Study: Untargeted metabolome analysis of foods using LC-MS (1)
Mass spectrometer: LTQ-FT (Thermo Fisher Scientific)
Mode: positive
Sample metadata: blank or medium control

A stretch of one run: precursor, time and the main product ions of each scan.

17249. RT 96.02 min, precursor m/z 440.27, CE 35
422.00 100
405.26 7
404.42 24
391.47 5
387.06 20
377.48 5
370.31 8
354.34 6
353.22 17
340.03 11
339.25 19
329.31 12
327.12 6
314.09 16
311.35 8
299.19 11
292.12 5
277.64 12
258.54 6
257.20 12
232.95 10
219.17 20
161.14 6
159.22 6
155.14 6
149.21 15
147.22 7
140.86 6

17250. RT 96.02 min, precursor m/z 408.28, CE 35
391.58 36
390.53 100
377.34 33
373.15 20
363.48 15
358.78 50
356.72 17
343.28 24
341.44 14
332.59 60
308.22 16
271.19 28
250.21 29
211.16 16
197.18 25
184.79 40
183.22 14
177.09 34

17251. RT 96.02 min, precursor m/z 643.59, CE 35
625.86 37
625.26 61
613.22 9
611.93 16
600.40 15
578.78 31
572.77 29
558.62 27
555.39 9
515.58 23
497.40 14
490.44 15
489.79 13
470.68 22
453.22 25
445.02 100
426.93 13
410.04 15
372.38 13
367.24 13
326.45 21
311.81 7
234.42 11

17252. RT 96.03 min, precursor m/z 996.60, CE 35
979.47 100
962.56 15
961.59 21
936.27 6
911.60 10
891.59 6
875.24 97
758.56 4
655.12 9
636.73 26
611.09 8
608.74 14
554.43 10
523.15 16
417.35 23
406.43 15
373.55 6

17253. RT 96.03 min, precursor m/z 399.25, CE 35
382.24 8
381.27 100
363.47 42
353.30 6
339.36 9
321.50 11
312.22 16
305.33 10
298.35 16
289.18 8
285.04 17
284.09 10
283.21 12
277.38 15
276.37 9
269.40 5
267.69 8
263.11 6
241.07 10
218.83 6
211.15 9
206.98 10
199.87 8
196.90 6
195.02 8
185.71 7
171.70 6
161.15 10

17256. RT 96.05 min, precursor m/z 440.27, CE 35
425.25 12
422.31 100
405.25 30
404.33 42
398.99 10
391.18 31
387.09 51
363.32 40
353.20 11
338.84 14
323.12 20
279.29 13
277.30 34
229.36 31
218.15 16
213.34 10
207.30 31
196.08 18
194.93 56
193.32 30
188.22 17
181.00 16
171.05 26
165.14 13
141.01 11

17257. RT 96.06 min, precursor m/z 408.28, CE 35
391.28 19
390.22 100
389.31 44
384.85 23
373.40 13
367.29 25
363.26 10
359.19 50
355.14 14
341.31 9
337.11 58
327.31 8
302.76 8
295.11 14
287.45 28
286.62 28
278.51 17
273.04 19
270.93 15
267.09 8
265.10 29
251.33 17
247.30 10
234.96 10
226.76 11
225.06 10
161.00 11
157.08 19

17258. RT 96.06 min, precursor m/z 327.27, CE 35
311.28 16
310.24 100
309.00 2
300.46 7
297.07 29
294.01 1
292.33 5
281.97 2
279.04 8
268.23 4
250.14 6
248.94 2
247.54 2
228.18 11
214.29 9
213.12 2
210.88 3
201.06 3
200.19 1
199.35 4
183.97 4
182.94 1
181.96 1
154.71 4
143.30 3
132.76 4
128.87 2
118.34 2

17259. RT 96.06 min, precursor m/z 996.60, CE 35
979.45 58
946.96 52
935.29 37
917.31 42
875.47 100
847.48 17
831.67 36
785.41 10
743.40 20
722.72 33
699.48 27
564.34 13
477.64 10
371.54 31
329.27 8
309.39 7

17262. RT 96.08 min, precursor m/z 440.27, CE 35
422.40 72
412.34 13
405.15 21
404.37 62
399.02 100
395.54 30
390.94 6
351.09 12
345.34 10
340.45 6
339.51 38
313.40 15
310.24 42
243.42 10
205.18 13
158.94 19
148.68 12

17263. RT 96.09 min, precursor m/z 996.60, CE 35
979.28 100
934.87 6
928.61 9
917.26 4
914.88 16
891.32 8
875.29 50
873.47 5
831.36 10
727.06 20
683.29 8
611.38 13
600.28 9
547.71 10
521.23 9
518.88 7
506.92 7
423.13 9
399.23 3
353.23 7
329.30 9
313.00 8
309.19 6

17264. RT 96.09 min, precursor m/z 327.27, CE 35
319.22 1
311.16 2
310.21 100
300.09 2
297.12 13
293.24 3
282.02 3
268.15 2
267.19 2
254.19 1
252.31 1
250.25 8
228.33 6
227.20 2
214.20 5
212.98 2
200.02 1
197.85 1
137.95 1
129.98 1
107.22 1

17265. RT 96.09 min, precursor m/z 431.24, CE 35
414.06 39
413.15 100
412.20 20
397.45 86
389.95 24
387.91 28
371.32 26
369.32 23
354.42 14
345.27 13
337.50 18
331.32 20
329.17 30
321.11 25
315.14 21
311.25 17
303.35 22
297.18 19
283.22 27
252.01 18
245.15 13
231.07 16
227.27 23
225.05 37
213.20 22
198.05 12
157.15 29
150.79 15

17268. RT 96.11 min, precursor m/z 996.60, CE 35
980.37 100
979.65 55
961.18 7
935.24 15
891.54 14
876.21 36
875.35 26
700.70 5
658.94 11
571.42 21
533.29 23
521.33 11
507.89 5
506.33 3
494.75 11
463.21 21
445.04 27
432.89 5
384.18 4
374.29 10
358.32 14
345.71 5
309.24 9

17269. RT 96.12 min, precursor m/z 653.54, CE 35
637.22 4
635.68 100
635.07 16
611.95 4
607.44 12
599.55 6
579.53 5
573.60 6
523.58 3
443.21 11
431.02 3
417.18 9
403.28 8
401.34 3
389.41 13
385.20 3
383.46 6
373.26 3
371.34 9
352.90 7
303.23 4
289.25 8
285.15 4
265.37 11
256.86 3
223.28 4
218.83 6
215.26 3

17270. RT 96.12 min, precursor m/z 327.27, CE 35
311.22 5
310.18 100
297.11 7
292.15 2
282.14 4
279.24 4
268.21 1
250.26 6
249.11 2
241.80 1
228.21 5
225.99 1
214.25 6
213.24 5
198.62 2
154.79 2
143.04 2
142.07 3
128.91 3
115.97 1

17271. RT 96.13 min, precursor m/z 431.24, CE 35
413.22 100
397.24 25
390.58 15
371.24 23
359.37 13
331.41 43
321.09 49
312.12 14
303.21 24
269.04 38
255.34 23
227.36 10
198.93 13
172.06 36

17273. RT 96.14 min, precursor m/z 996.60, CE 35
980.30 100
979.33 69
927.83 8
876.39 32
875.44 40
786.96 7
771.36 6
744.33 6
727.45 7
698.26 8
696.96 6
655.93 5
649.51 5
638.15 11
611.24 7
555.17 10
522.07 12
485.51 5
478.47 16
399.30 8
357.44 5
354.02 11
353.24 17
330.33 7
329.55 6
328.92 16
313.18 8
309.04 5

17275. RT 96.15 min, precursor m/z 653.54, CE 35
637.04 5
635.76 100
599.78 2
586.60 22
471.50 8
453.51 4
449.96 8
429.43 5
406.72 5
401.08 4
389.96 3
389.22 7
387.31 12
385.44 4
355.17 15
245.13 7
233.14 3
200.99 9

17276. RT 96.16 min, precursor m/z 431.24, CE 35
413.26 84
412.39 19
397.39 100
390.14 39
385.38 16
383.57 14
358.23 20
355.01 28
344.92 20
343.15 53
329.48 55
325.12 15
311.45 29
309.42 18
305.32 18
291.18 16
288.99 13
287.11 14
283.33 22
279.41 13
275.18 18
268.87 14
255.05 13
246.85 20
239.14 17
213.92 14
211.11 12
161.32 20

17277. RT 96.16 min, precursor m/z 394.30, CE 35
378.15 15
377.23 100
376.42 64
363.09 21
360.99 14
358.44 25
353.32 9
345.31 13
329.46 7
324.73 50
315.21 21
285.34 7
264.32 27
253.23 38
242.94 7
224.21 17
215.09 10
208.55 7
167.07 17
131.20 12
124.85 7
123.12 13
120.79 6
115.02 8

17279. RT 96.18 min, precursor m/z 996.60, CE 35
980.41 91
979.25 100
876.58 61
875.47 66
785.32 18
736.50 19
700.18 19
536.52 38
520.93 19
491.19 31
478.23 33
443.42 15
327.33 21
314.34 15

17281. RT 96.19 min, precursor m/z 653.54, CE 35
635.70 100
618.37 16
599.53 4
475.20 8
471.17 25
459.18 8
443.36 7
433.17 23
425.03 19
403.41 15
401.27 19
389.17 6
384.97 10
383.46 17
369.25 11
325.01 8
323.30 15
309.46 7
201.35 8

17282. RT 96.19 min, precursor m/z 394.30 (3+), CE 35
1000.61 28
377.30 100
368.07 26
363.39 20
348.03 20
326.90 40
305.50 8
295.41 22
194.98 10
156.91 12

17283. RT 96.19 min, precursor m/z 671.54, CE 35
653.35 100
651.50 6
625.54 5
607.04 4
590.30 2
569.34 6
551.10 2
549.94 4
537.25 7
513.44 11
505.32 3
419.56 5
388.95 2
341.29 6
265.12 8

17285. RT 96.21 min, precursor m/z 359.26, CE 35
341.35 100
328.22 1
323.38 1
315.39 2
313.19 1
271.30 3
265.27 21
253.27 1
251.30 34
247.29 8
239.09 2
233.38 1
187.07 1
149.01 1
137.23 2
121.06 2

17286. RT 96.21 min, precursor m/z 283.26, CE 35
265.25 100
247.26 58
240.96 3
239.27 8
225.13 15
213.11 3
209.12 3
205.16 4
199.08 3
191.16 4
177.04 4
169.00 4
163.15 6
157.11 3
155.02 5
151.24 5
148.98 8
142.93 4
141.10 3
137.13 6
135.06 12
123.04 4
121.01 8
114.83 3
108.96 5
106.97 6
96.85 4
95.10 4

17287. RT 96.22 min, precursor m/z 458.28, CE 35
441.23 100
440.14 95
439.17 20
430.49 6
427.11 37
422.11 3
417.24 16
413.54 4
412.48 6
409.17 14
408.24 11
404.36 10
377.67 6
372.56 11
371.20 12
318.21 10
283.80 5
277.78 5
242.91 11
193.99 5
169.02 5
158.99 8
157.09 3
136.79 3
125.89 4

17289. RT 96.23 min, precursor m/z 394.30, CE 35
377.15 31
376.18 100
363.12 61
358.31 24
349.73 14
349.02 9
348.11 14
344.88 9
341.55 14
334.45 39
327.10 10
310.02 14
309.09 17
260.85 36
227.39 8
225.35 24
209.35 13
144.96 9
132.98 13
127.01 11

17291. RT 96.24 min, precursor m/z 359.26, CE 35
341.27 100
327.32 3
323.09 7
315.23 2
313.28 4
310.26 4
265.65 2
264.97 8
257.07 4
251.36 21
247.22 7
237.21 2
216.97 4
211.23 1
180.51 1
176.95 1
164.19 1
132.98 3
107.11 2

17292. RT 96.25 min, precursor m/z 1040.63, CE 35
1023.34 100
925.35 8
919.51 24
757.61 7
739.47 11
520.62 12
359.24 14
311.12 32

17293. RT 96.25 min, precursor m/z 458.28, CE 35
441.24 100
440.05 19
429.43 8
423.20 24
412.41 16
411.80 8
409.25 26
391.28 13
367.37 5
352.98 68
328.19 25
283.34 22
243.33 7
192.82 14

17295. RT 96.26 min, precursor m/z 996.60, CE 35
981.43 100
980.15 91
937.15 6
877.57 34
876.51 24
832.92 11
786.21 12
524.34 13
507.43 7
491.60 11
474.93 7
420.24 35
330.28 10
329.22 21

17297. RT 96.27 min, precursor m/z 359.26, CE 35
341.34 100
323.34 2
315.18 8
310.26 2
265.23 13
251.76 1
251.15 34
247.22 3
233.15 3
151.10 3
149.11 1
121.10 1

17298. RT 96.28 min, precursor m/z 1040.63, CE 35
1027.08 8
1023.35 100
1022.65 2
1019.88 4
979.20 11
919.35 21
831.47 37
785.30 2
741.74 4
697.06 6
520.24 11
477.29 7
433.43 15
417.26 3
383.44 4
329.27 2

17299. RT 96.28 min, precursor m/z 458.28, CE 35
441.32 100
440.23 16
417.23 13
414.44 17
408.89 22
405.33 19
391.32 16
374.10 26
322.32 13
225.71 9
225.10 24
206.91 41
206.07 26

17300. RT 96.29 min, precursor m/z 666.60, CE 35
650.78 14
648.98 58
616.89 9
564.92 11
552.25 17
545.41 37
507.05 12
469.40 28
440.75 90
413.51 21
336.90 18
332.62 10
319.06 100
311.46 35
293.30 5

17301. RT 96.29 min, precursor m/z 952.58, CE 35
935.49 100
870.62 7
831.04 24
787.45 7
727.69 14
727.09 22
653.06 7
625.93 10
621.52 13
609.03 8
567.23 7
547.19 14
523.27 2
515.62 3
485.47 10
477.10 2
460.77 3
341.12 4
313.20 4
277.27 7

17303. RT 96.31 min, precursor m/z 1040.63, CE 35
1023.33 100
980.79 5
979.58 10
919.47 12
875.47 8
815.22 11
743.04 4
641.46 7
582.07 6
520.86 4
490.97 19
477.35 15
416.78 19
380.41 4
329.29 8

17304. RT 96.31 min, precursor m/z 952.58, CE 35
936.42 5
935.32 100
934.66 5
873.39 3
847.39 10
831.38 34
819.14 5
787.16 7
727.40 9
714.87 3
699.29 5
610.96 4
593.23 4
545.25 4
523.30 5
505.15 4
477.42 6
476.31 4
461.47 4
441.49 6
431.03 3
416.58 3
397.08 3
375.20 4
373.19 7
361.27 3
329.16 12
311.52 5

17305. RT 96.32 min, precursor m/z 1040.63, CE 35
1025.02 3
1024.24 100
1023.10 29
980.68 11
960.09 3
936.27 7
920.17 60
909.78 2
899.00 11
716.01 9
586.59 4
583.11 3
573.20 4
551.27 5
540.09 1
523.46 3
521.15 3
487.60 2
484.98 4
477.06 2
463.18 2
443.24 11
434.75 5
415.20 4
397.85 3
374.04 5
355.35 4

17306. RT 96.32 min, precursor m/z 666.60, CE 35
631.16 100
621.47 38
608.53 35
606.76 57
574.53 83
568.44 16
495.37 40
473.11 41
461.38 45
433.76 20
372.30 90
337.24 40
321.05 20
271.24 25
263.28 60

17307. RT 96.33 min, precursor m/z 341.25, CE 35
328.10 1
323.41 100
299.35 2
295.94 19
295.10 8
273.57 5
246.98 3
243.36 4
211.09 7
164.67 3
161.05 2
125.17 3
121.00 11
107.06 3

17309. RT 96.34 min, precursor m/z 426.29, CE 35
425.96 11
411.29 5
409.42 4
408.31 100
406.50 12
401.61 10
398.34 9
391.08 13
390.04 7
364.08 11
362.23 9
358.55 19
357.07 7
354.53 8
347.31 7
338.01 9
323.19 14
298.08 11
281.20 8
267.43 10
263.46 15
245.25 4
207.86 11
183.13 4
178.42 14
172.39 11
163.21 6
133.06 15

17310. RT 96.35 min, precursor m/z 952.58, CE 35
936.12 3
935.28 100
934.33 3
917.64 5
891.38 2
877.17 3
847.11 3
831.19 42
829.42 6
820.43 2
812.99 3
727.37 3
652.56 5
611.13 2
549.40 5
521.11 2
477.28 25
419.44 12
417.39 2
415.41 5
373.25 6
329.42 1
313.21 8
311.37 1
288.45 4
267.09 2

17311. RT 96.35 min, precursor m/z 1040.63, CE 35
1024.47 94
1023.43 42
920.68 53
875.20 38
832.07 16
745.56 26
573.68 19
478.02 100
416.41 34
397.10 28
359.22 92
329.24 39
313.35 16

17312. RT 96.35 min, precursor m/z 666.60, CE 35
649.94 100
648.70 38
635.50 14
630.34 49
613.63 25
599.21 19
575.04 10
546.98 38
540.30 37
408.32 53
334.44 38
329.30 50

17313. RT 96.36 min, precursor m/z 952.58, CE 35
936.88 9
936.21 100
916.99 2
878.14 2
874.27 2
853.09 3
832.37 24
831.25 10
760.48 2
742.12 7
728.53 3
727.02 9
698.63 3
697.99 4
653.12 2
638.34 2
607.15 3
567.93 2
524.32 4
477.18 11
462.32 2
416.27 4
372.82 2
355.35 4
353.28 3
330.20 4
329.29 14
327.96 2

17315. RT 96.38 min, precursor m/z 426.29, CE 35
409.24 39
408.15 100
407.49 11
391.22 14
390.35 14
385.07 15
383.50 14
380.54 12
377.36 18
357.12 11
339.41 23
331.55 16
328.09 16
314.19 23
313.23 8
312.39 11
305.93 8
295.06 16
288.20 12
281.04 23
255.86 10
255.08 23
245.39 8
239.30 8
207.24 13
190.37 12
175.02 10
170.95 12

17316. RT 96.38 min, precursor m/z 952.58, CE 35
936.34 100
892.55 10
832.38 79
480.39 5
477.45 6
434.59 10
417.42 19
414.30 24
399.19 24

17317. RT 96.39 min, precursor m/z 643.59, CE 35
625.18 100
612.41 46
610.04 98
588.17 78
565.50 69
535.36 45
494.14 41
448.41 42
433.21 57
419.37 38
394.18 27
385.64 45
377.27 22
358.95 81
265.78 20
